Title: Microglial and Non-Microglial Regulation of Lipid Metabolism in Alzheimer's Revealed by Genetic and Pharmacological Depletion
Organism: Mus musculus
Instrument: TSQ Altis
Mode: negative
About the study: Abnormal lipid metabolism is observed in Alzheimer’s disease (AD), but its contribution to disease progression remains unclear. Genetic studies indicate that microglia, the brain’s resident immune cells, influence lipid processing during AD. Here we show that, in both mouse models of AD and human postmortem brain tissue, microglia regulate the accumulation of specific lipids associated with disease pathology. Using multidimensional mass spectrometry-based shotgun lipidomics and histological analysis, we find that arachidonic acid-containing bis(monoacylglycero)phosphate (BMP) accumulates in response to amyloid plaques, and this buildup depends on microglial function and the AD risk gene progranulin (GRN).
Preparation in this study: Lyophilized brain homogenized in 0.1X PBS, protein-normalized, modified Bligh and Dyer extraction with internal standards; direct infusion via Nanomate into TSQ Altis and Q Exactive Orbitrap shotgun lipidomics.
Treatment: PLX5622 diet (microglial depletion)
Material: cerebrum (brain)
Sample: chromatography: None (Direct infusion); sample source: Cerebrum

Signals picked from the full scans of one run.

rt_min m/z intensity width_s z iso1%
0.70 720.5 7.2e4 31 - -
0.70 695.5 4.8e4 9 - -
0.70 933.5 2.9e4 14 - -
0.70 911.0 2.5e4 8 - -
0.70 992.9 2.1e4 10 - -
0.70 963.9 1.6e4 4 - -
0.71 791.6 7.8e5 11 1 33
0.71 877.6 4.2e4 18 - -
0.71 651.4 3.8e4 14 - -
0.71 917.5 3.5e4 14 - -
0.71 874.6 3.2e4 18 - -
0.71 945.6 3.1e4 35 - -
0.71 707.4 3.1e4 10 - -
0.71 854.1 3.1e4 8 - -
0.71 950.4 2.9e4 10 - -
0.71 871.8 2.8e4 6 - -
0.71 944.5 2.5e4 27 - -
0.71 920.2 2.0e4 6 - -
0.71 624.7 1.8e4 7 - -
0.72 724.6 9.2e4 13 - -
0.72 656.4 5.1e4 10 - -
0.72 759.6 4.8e4 15 - -
0.72 959.5 3.3e4 8 - -
0.72 904.9 3.3e4 12 - -
0.74 764.6 2.2e5 10 - -
0.74 763.6 1.8e5 9 - -
0.74 820.6 8.4e4 11 - -
0.74 617.4 4.1e4 12 - -
0.74 987.8 4.0e4 6 - -
0.74 909.9 3.4e4 9 - -
0.74 647.8 3.3e4 10 - -
0.74 961.6 3.0e4 20 - -
0.74 998.8 2.8e4 26 - -
0.74 706.8 1.7e4 6 - -
0.75 723.5 9.9e4 22 - -
0.75 736.5 7.2e4 6 - -
0.75 601.4 4.8e4 13 - -
0.75 905.7 4.5e4 7 - -
0.75 990.6 3.4e4 19 - -
0.75 919.6 3.2e4 14 - -
